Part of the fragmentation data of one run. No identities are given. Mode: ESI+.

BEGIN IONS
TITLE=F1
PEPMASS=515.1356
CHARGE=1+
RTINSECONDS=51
99.887 3
110.072 3
127.040 4
130.067 20
162.055 32
163.060 5
190.052 13
239.957 3
252.075 9
263.113 5
296.160 4
299.059 3
347.096 22
392.164 4
515.136 100
END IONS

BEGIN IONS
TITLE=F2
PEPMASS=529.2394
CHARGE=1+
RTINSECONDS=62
118.065 2
144.081 3
146.060 22
147.064 2
159.092 3
188.071 100
189.074 14
205.097 30
206.101 5
END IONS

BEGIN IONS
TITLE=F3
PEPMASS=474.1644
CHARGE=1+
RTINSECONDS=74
81.034 2
85.029 3
97.029 3
109.029 8
127.039 7
132.046 2
162.055 100
163.058 11
190.050 32
191.056 4
208.061 31
209.067 4
259.122 3
302.129 2
316.086 3
334.092 7
345.091 2
345.131 55
346.134 12
352.110 2
END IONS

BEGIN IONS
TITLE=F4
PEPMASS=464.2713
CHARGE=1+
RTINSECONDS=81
86.097 5
128.107 16
130.088 8
140.070 3
172.108 10
180.115 2
189.137 9
243.146 20
253.168 2
268.085 2
302.223 6
326.219 15
344.191 6
344.229 100
345.232 21
346.239 2
428.250 10
END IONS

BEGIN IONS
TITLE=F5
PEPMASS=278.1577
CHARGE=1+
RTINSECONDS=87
78.037 4
86.097 3
87.044 4
102.037 12
131.064 10
132.044 15
133.047 3
146.060 12
147.063 3
149.074 43
177.055 2
190.086 39
191.090 13
218.081 100
219.085 39
220.087 5
261.126 14
278.157 28
END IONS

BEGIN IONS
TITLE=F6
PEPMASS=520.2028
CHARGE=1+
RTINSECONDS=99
81.034 17
85.028 13
97.028 10
99.045 4
106.029 45
107.033 3
109.028 24
124.039 100
125.043 8
127.039 17
145.050 7
150.057 4
177.057 4
196.097 7
232.064 5
250.071 56
251.074 10
268.081 84
269.084 14
286.092 7
430.134 25
431.137 7
END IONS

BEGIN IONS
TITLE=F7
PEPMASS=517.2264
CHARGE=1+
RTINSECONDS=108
86.097 1
127.040 1
140.070 2
150.055 20
162.055 3
168.066 3
177.042 1
177.057 2
194.045 3
299.065 1
501.156 1
517.225 100
END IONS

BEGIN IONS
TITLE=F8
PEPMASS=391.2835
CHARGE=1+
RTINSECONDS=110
84.045 3
85.029 4
86.097 13
104.053 7
116.072 5
120.082 8
125.098 4
127.039 5
128.108 4
136.077 4
143.107 11
144.067 6
149.023 100
150.027 10
150.093 3
158.102 8
162.076 12
166.088 3
167.034 9
203.121 17
309.180 10
357.203 5
END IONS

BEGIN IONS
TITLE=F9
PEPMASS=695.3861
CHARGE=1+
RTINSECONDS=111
109.029 1
146.062 1
162.055 10
168.000 1
190.053 4
192.075 1
208.063 2
270.079 1
316.085 1
317.132 1
334.096 1
388.198 3
411.809 1
461.564 1
485.255 3
486.257 1
498.305 17
499.309 5
582.309 1
635.376 4
636.380 1
695.385 100
END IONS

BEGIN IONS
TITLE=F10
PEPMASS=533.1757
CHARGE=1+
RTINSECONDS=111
86.097 3
109.030 7
127.040 2
136.077 7
140.070 6
147.046 10
162.055 100
163.059 9
165.055 8
166.052 10
179.050 3
182.081 11
190.050 27
191.056 6
208.061 26
209.065 4
270.080 5
316.086 2
447.352 2
END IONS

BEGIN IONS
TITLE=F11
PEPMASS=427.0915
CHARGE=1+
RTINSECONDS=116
98.976 9
103.054 7
116.986 6
128.071 7
131.049 62
132.053 7
150.077 100
151.082 9
163.075 20
204.010 7
222.020 22
233.011 5
237.044 20
240.030 5
251.022 10
255.053 6
261.043 77
262.046 12
279.054 33
280.057 5
295.115 22
296.116 5
END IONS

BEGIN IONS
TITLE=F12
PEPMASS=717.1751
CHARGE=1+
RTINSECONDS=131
81.902 1
86.097 1
127.041 2
137.061 1
147.045 3
162.057 4
204.103 2
230.047 1
390.084 2
392.095 10
393.105 2
434.113 2
448.130 2
487.286 1
493.283 1
494.132 2
536.136 17
537.138 7
554.149 7
555.157 2
602.610 1
717.175 100
END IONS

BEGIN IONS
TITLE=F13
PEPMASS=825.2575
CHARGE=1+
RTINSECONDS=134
81.034 3
109.029 10
127.039 6
162.055 100
163.058 11
190.050 40
191.054 5
208.060 30
209.066 3
212.106 3
262.075 3
270.076 8
298.075 4
316.081 12
317.089 3
334.092 10
335.102 2
352.102 8
612.338 6
END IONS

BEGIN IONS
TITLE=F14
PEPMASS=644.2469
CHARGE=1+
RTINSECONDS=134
85.029 4
86.097 5
109.029 5
112.076 3
127.040 6
147.046 6
148.040 3
162.055 100
163.041 5
163.061 12
177.057 14
181.088 5
188.073 5
190.053 15
206.082 29
208.063 10
209.083 4
234.076 45
235.082 5
469.323 3
632.195 4
644.244 82
END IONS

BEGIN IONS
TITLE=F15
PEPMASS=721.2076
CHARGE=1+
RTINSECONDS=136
81.034 3
85.028 2
109.028 11
127.039 5
146.060 2
162.055 100
163.058 12
190.050 42
191.053 6
208.060 31
209.064 4
262.075 2
270.076 6
298.070 2
316.081 8
334.092 9
352.103 6
478.133 3
END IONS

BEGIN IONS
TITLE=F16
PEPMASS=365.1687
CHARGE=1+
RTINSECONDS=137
97.026 1
122.058 1
127.037 1
128.045 1
147.044 1
155.032 1
178.048 1
185.042 1
186.050 1
192.063 2
201.037 16
202.040 1
209.066 1
266.100 3
282.095 1
283.102 10
284.106 2
365.168 100
END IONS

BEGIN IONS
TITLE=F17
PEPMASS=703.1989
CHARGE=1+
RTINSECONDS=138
109.028 9
127.039 4
162.055 100
163.058 10
190.050 35
191.053 4
208.060 21
209.064 2
262.071 3
270.076 6
298.070 3
316.081 7
334.092 5
352.103 3
END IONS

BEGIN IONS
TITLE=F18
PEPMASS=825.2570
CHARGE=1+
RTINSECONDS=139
109.028 15
127.041 6
146.060 15
147.045 2
162.055 100
163.061 12
174.058 7
175.042 5
190.050 45
191.055 5
192.068 7
207.065 18
208.064 24
209.066 3
262.073 2
270.080 6
298.074 2
316.082 10
334.098 6
352.109 5
447.351 2
END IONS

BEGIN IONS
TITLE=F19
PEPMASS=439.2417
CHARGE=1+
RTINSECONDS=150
91.054 2
119.049 7
129.139 3
147.044 95
148.047 22
203.118 9
204.102 100
205.105 34
206.108 3
218.118 6
219.121 2
221.129 12
222.132 4
274.191 8
275.173 18
276.178 9
292.202 58
293.205 28
294.207 4
421.213 3
422.215 3
439.242 32
END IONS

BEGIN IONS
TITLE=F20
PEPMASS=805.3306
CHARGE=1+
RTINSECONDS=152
109.028 8
146.060 6
147.044 28
162.055 100
163.041 50
163.059 8
177.055 6
190.050 25
203.118 10
204.102 59
205.106 10
208.061 13
220.097 11
221.128 6
234.112 7
274.191 10
275.179 6
292.201 18
308.197 8
454.234 17
659.292 8
805.331 37
END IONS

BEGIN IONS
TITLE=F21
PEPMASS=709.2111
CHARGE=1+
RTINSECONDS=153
81.034 2
97.028 3
109.029 9
127.039 7
162.055 100
163.059 10
177.055 2
178.053 6
190.050 41
191.054 4
208.061 39
209.064 5
270.077 3
316.082 5
334.092 10
352.103 5
447.348 2
END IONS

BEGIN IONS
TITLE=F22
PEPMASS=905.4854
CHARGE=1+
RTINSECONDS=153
145.029 8
147.044 68
148.048 6
162.057 7
177.055 49
203.121 8
204.102 99
205.106 14
218.119 6
221.129 13
234.113 39
274.191 14
275.180 24
292.202 82
293.205 14
305.191 8
322.213 32
438.239 100
439.242 31
468.250 94
469.252 29
490.241 7
END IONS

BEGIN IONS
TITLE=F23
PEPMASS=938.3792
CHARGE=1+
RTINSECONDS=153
109.029 9
119.049 7
145.029 8
146.060 23
147.044 100
148.048 11
162.055 33
174.057 10
177.055 42
178.058 10
190.053 11
192.069 7
203.118 8
204.102 44
205.106 8
208.060 7
234.112 8
292.201 8
468.250 7
469.252 16
470.254 11
938.389 13
END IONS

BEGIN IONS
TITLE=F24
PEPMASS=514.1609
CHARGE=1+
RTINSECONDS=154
81.034 4
85.029 3
97.029 3
109.029 12
127.039 7
146.060 2
147.044 3
162.055 100
163.059 11
177.055 2
190.050 34
191.054 4
208.061 28
209.064 3
213.076 2
262.071 2
270.076 3
316.082 3
334.092 5
END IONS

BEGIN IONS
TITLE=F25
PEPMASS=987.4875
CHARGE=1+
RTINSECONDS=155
162.055 4
344.194 3
490.231 100
491.235 31
492.235 3
520.242 84
521.245 29
522.248 3
END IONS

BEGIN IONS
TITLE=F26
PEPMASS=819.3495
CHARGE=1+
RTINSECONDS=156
109.030 12
145.031 17
147.044 90
148.049 11
162.055 100
163.059 10
177.055 87
178.061 10
190.050 29
204.102 28
208.061 14
234.113 74
235.116 10
292.202 15
304.207 9
305.192 10
322.212 20
468.250 35
469.257 9
520.243 12
673.319 8
819.350 43
END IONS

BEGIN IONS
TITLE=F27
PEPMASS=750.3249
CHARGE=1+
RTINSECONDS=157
119.049 5
121.028 32
145.029 23
147.044 71
148.047 8
151.039 8
162.055 13
177.055 100
178.058 11
203.118 12
204.102 72
205.105 9
234.113 7
248.128 5
274.191 10
275.172 6
292.201 20
322.212 7
468.249 20
469.253 6
604.288 8
750.324 45
END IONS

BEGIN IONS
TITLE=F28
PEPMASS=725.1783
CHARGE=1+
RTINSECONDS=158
81.035 7
109.029 17
127.039 13
140.070 5
145.030 12
146.060 15
147.044 36
148.049 6
162.055 86
163.061 6
174.056 5
175.039 14
177.055 59
178.061 10
190.050 25
204.102 16
207.065 39
208.065 22
234.116 9
334.096 4
374.091 6
725.181 100
END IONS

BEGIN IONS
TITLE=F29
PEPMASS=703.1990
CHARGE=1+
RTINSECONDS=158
81.034 2
109.029 9
127.039 5
162.055 100
163.059 11
190.050 36
191.053 5
208.061 23
209.064 3
262.071 3
270.076 6
298.070 3
316.082 8
334.092 7
352.103 4
END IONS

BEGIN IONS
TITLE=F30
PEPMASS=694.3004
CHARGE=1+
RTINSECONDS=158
109.030 5
119.049 7
127.041 3
131.051 4
146.062 4
147.044 100
148.048 11
162.055 16
174.057 3
177.055 11
190.050 5
203.119 6
204.102 37
205.106 6
208.064 3
218.121 4
274.191 7
275.179 4
292.202 9
438.238 5
548.257 7
694.298 31
END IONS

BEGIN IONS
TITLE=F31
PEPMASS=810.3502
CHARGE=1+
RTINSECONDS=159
109.029 6
127.039 7
145.028 26
146.060 10
147.044 12
151.039 34
162.055 37
169.052 5
174.057 5
177.055 100
178.058 11
190.050 16
207.065 7
208.061 10
233.132 5
234.112 35
235.120 6
304.207 7
316.086 5
322.218 14
498.258 11
810.347 18
END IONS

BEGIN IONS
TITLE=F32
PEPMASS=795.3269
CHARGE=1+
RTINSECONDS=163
109.029 13
121.029 5
124.040 3
127.039 11
145.029 13
146.060 21
147.044 14
162.055 70
163.041 8
163.060 4
174.057 10
177.055 45
178.060 9
190.050 26
192.068 8
204.102 13
207.065 17
208.064 15
234.112 12
460.221 31
461.231 9
795.322 100
END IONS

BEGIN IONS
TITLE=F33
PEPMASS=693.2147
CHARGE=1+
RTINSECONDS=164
81.034 3
97.028 4
109.028 11
127.039 10
146.060 100
147.045 3
147.064 10
162.055 8
174.055 52
175.058 6
177.055 5
178.050 15
190.050 3
192.066 46
193.069 6
196.061 3
208.060 4
246.076 3
300.086 5
318.097 12
336.107 8
447.347 3
END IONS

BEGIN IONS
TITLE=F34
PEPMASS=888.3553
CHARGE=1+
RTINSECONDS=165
109.028 13
127.040 9
145.030 6
146.061 12
147.044 9
151.041 6
162.055 100
163.060 9
174.057 6
175.041 7
177.055 19
190.050 38
199.039 6
207.068 14
208.064 16
268.085 5
316.087 7
334.095 5
344.195 14
520.242 74
521.246 22
888.352 98
END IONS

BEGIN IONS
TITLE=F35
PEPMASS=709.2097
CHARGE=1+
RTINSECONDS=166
81.034 2
97.028 3
109.029 10
127.039 8
146.060 100
147.045 5
147.063 9
162.055 6
166.050 6
174.055 55
175.058 6
177.055 5
178.049 3
192.066 46
193.069 5
194.045 13
207.065 4
246.076 3
300.086 5
318.097 12
336.108 11
447.347 3
END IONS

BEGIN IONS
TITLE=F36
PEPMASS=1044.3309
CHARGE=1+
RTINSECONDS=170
81.034 6
109.029 17
124.039 9
127.039 14
146.060 61
147.044 8
147.066 5
162.055 100
163.059 11
174.055 28
177.055 13
190.050 42
192.065 14
207.066 7
208.060 20
268.081 10
270.076 8
300.086 6
316.081 10
318.103 5
334.098 7
352.103 6
END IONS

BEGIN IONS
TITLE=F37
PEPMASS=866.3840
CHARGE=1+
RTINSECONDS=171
109.029 9
145.029 30
146.060 12
147.044 7
162.055 61
163.059 10
175.039 14
177.055 100
178.059 10
190.050 24
207.065 39
208.064 10
233.132 5
234.113 56
235.116 6
304.201 6
305.190 7
316.082 6
322.213 12
498.260 10
690.323 13
691.325 6
END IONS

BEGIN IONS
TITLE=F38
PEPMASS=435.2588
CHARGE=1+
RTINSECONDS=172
181.050 2
306.052 2
316.061 2
346.072 3
348.087 4
349.071 12
366.098 10
367.081 4
378.098 100
420.144 79
435.258 10
END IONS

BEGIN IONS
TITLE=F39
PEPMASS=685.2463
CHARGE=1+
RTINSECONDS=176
109.029 12
127.040 7
146.060 27
147.044 38
148.049 7
162.055 53
174.057 8
177.055 15
190.053 16
204.102 17
205.047 88
206.054 9
207.066 11
208.065 7
218.055 14
232.070 23
249.073 21
445.147 24
446.157 8
459.163 31
460.174 8
685.246 100
END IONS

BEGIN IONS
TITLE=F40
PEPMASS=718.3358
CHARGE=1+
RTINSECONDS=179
91.054 2
119.049 16
146.060 2
147.044 100
148.048 10
162.055 5
177.055 3
203.118 6
204.102 38
205.106 6
207.065 3
218.118 5
274.192 6
275.173 3
292.201 9
438.239 5
572.298 6
573.303 2
718.334 26
END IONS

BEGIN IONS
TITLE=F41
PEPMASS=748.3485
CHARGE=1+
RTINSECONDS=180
109.028 7
119.049 28
145.028 26
146.060 12
147.044 37
162.055 30
177.055 100
178.058 13
190.050 14
203.119 8
204.102 46
205.105 6
207.066 7
234.113 11
248.128 5
274.191 8
275.179 5
292.207 12
322.214 6
468.250 15
469.251 5
748.346 29
END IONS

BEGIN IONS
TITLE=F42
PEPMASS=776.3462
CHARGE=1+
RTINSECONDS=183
109.029 6
119.049 8
145.029 11
146.060 12
147.044 100
148.048 9
162.055 27
177.055 33
190.050 7
203.118 7
204.102 59
205.105 9
207.066 5
247.144 5
275.175 24
450.239 56
451.241 19
468.249 15
600.294 8
612.292 6
630.304 19
631.307 9
END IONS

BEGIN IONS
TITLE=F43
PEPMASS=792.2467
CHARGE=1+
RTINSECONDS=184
81.034 6
109.029 20
119.050 6
127.041 14
145.029 13
146.060 48
147.044 14
162.055 100
163.060 7
174.056 16
175.040 14
177.055 55
190.050 31
192.068 8
204.105 8
207.066 27
208.064 17
230.046 9
265.159 13
374.085 17
441.210 7
792.248 46
END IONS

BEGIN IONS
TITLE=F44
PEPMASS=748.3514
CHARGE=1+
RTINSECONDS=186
81.034 5
109.029 17
119.049 29
127.040 9
145.028 23
146.060 41
147.044 50
162.055 62
174.057 14
175.041 10
177.055 100
178.060 10
190.050 20
204.102 27
207.066 24
208.063 5
234.112 37
292.204 8
468.259 15
572.304 5
602.320 15
748.344 30
END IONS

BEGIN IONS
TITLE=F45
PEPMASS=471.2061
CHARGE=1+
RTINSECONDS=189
103.040 5
119.049 7
145.029 17
147.044 12
175.039 39
176.043 6
177.055 67
178.058 8
207.065 100
208.072 14
248.132 3
265.155 26
266.162 4
295.165 17
296.169 2
298.153 7
447.356 5
END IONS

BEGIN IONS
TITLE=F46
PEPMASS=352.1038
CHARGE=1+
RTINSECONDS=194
99.045 5
109.029 4
146.062 2
162.055 100
163.058 15
190.050 18
202.109 2
208.060 9
230.140 12
262.074 2
END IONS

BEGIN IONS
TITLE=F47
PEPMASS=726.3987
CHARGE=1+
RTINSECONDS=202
91.054 3
119.049 6
146.060 3
147.044 100
148.047 11
162.055 5
177.055 4
203.118 8
204.102 40
205.106 5
218.118 4
274.192 9
275.176 3
292.201 9
293.207 2
438.239 6
563.334 2
580.361 6
726.397 35
END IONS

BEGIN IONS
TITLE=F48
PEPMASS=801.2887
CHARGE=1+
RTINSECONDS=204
85.029 4
109.029 18
119.050 4
127.040 9
145.029 13
146.060 35
147.045 8
162.055 100
163.059 10
174.056 12
175.039 13
177.055 63
178.059 4
190.050 43
192.067 4
207.066 30
208.060 17
285.078 10
316.083 10
463.184 73
464.189 24
801.287 92
END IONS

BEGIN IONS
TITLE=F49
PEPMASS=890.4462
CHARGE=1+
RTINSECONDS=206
109.029 7
145.029 26
146.060 20
162.055 19
174.055 7
177.055 100
178.058 9
190.050 8
207.065 8
213.128 60
214.131 10
215.144 7
233.129 8
234.113 56
304.201 10
305.191 9
322.212 30
498.260 31
499.265 7
872.432 23
873.436 13
874.452 10
END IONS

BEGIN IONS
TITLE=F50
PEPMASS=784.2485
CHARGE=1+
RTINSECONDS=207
81.034 3
86.098 11
109.029 19
127.041 8
145.031 18
146.060 43
147.046 10
162.055 100
163.061 10
174.055 16
175.041 3
177.055 80
178.061 11
184.074 67
185.080 11
190.050 29
192.067 7
207.068 15
208.064 19
262.073 3
316.085 7
447.199 11
END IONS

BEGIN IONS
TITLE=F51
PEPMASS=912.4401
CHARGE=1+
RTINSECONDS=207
81.034 7
107.050 4
109.030 21
127.041 16
131.051 6
145.031 18
146.060 65
147.046 16
147.065 7
162.055 100
163.061 7
174.055 24
175.042 15
177.055 45
181.050 4
190.053 31
191.055 4
192.068 7
207.065 47
208.064 19
316.085 7
520.242 35
END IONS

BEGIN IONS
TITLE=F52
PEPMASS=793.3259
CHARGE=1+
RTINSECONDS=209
109.030 4
127.040 2
145.029 19
146.062 10
147.046 5
162.055 18
174.058 5
175.041 4
177.055 100
178.058 10
190.053 5
207.068 8
279.170 25
280.174 6
455.218 12
456.224 3
END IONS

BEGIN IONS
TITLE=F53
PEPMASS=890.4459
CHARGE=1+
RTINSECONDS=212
145.028 27
146.060 9
162.055 12
177.055 100
178.058 11
207.065 5
213.128 65
214.131 9
233.129 7
234.113 73
235.116 9
304.202 8
305.191 9
322.213 25
323.216 6
498.261 27
499.264 8
696.386 17
697.390 9
872.431 31
873.434 20
874.445 7
END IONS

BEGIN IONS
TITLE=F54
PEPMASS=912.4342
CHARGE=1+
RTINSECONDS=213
81.034 8
109.030 30
127.041 23
145.030 23
146.060 66
147.046 21
151.041 8
162.055 100
163.041 7
174.058 20
175.041 9
177.055 68
190.053 27
192.069 9
207.065 36
208.062 19
374.982 7
463.190 7
506.441 6
520.242 65
521.252 19
912.428 66
END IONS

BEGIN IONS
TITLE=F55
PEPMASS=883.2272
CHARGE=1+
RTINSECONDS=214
97.029 8
109.029 29
127.041 21
145.030 8
146.060 49
147.045 8
162.057 87
174.056 7
175.041 15
177.055 45
190.053 34
192.068 9
207.066 42
208.064 24
323.093 11
352.110 7
535.130 8
595.143 40
596.151 6
831.786 6
833.333 6
883.227 100
END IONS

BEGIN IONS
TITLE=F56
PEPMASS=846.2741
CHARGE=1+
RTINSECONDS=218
81.035 4
85.029 2
109.029 9
127.039 10
130.065 40
131.070 5
145.030 2
146.060 14
147.046 2
162.055 100
163.059 8
172.076 15
174.058 6
175.040 2
177.055 8
190.050 36
192.068 2
205.051 5
207.069 6
208.061 26
316.086 2
334.095 4
END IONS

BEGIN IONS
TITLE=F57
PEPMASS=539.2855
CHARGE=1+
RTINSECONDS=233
86.097 3
116.072 2
137.061 4
137.174 2
140.070 2
177.057 2
245.043 2
406.844 2
539.285 100
END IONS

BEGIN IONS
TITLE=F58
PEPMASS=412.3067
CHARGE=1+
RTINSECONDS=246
131.051 5
182.154 100
183.157 13
266.124 3
293.212 8
301.145 4
412.306 93
END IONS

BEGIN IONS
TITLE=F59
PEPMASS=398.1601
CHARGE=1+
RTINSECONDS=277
81.034 4
91.056 10
101.061 6
107.051 43
111.045 5
121.067 49
122.069 5
129.057 7
129.072 13
131.051 100
132.055 12
145.067 3
147.083 22
157.068 20
171.083 83
172.090 20
187.078 8
237.131 7
250.103 7
265.097 3
265.122 45
266.126 14
END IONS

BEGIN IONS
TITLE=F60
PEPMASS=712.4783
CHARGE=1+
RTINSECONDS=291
79.054 2
81.070 5
93.070 2
95.086 5
109.101 3
119.087 5
121.101 2
250.253 5
262.253 3
280.263 100
281.266 21
298.273 11
299.277 3
END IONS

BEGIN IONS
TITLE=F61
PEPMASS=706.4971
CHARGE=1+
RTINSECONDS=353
81.070 4
95.086 4
109.101 2
327.078 10
383.141 27
384.144 6
439.203 53
440.206 12
495.266 100
496.269 27
497.273 3
551.328 56
552.331 17
576.507 13
577.511 8
578.517 2
607.391 61
608.395 21
609.398 3
663.454 40
664.457 15
665.459 3
END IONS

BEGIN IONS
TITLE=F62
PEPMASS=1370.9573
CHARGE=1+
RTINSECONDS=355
134.982 3
327.078 4
383.141 16
384.145 4
439.203 46
440.206 11
495.266 100
496.269 30
497.273 3
551.329 57
552.332 20
553.338 2
573.489 3
575.503 4
607.391 60
608.395 22
609.398 3
663.454 89
664.458 42
665.459 5
708.513 8
709.510 4
END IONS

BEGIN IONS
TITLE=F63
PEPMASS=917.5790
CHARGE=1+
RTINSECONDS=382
465.228 28
479.253 10
480.261 10
503.244 76
504.246 33
521.255 26
522.258 11
547.234 12
552.271 27
553.273 11
565.245 90
566.248 35
579.260 95
580.265 46
607.255 27
608.269 11
639.282 100
640.285 46
641.297 9
885.549 15
886.555 12
917.575 52
END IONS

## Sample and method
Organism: Zea mays
Instrument: Q-Exactive
Preparation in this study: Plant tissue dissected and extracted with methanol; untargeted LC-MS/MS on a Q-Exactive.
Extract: methanol
Treatment: untreated control
Material: corn plant tissue
Study: Corn-Bacillus Interaction V
Accession: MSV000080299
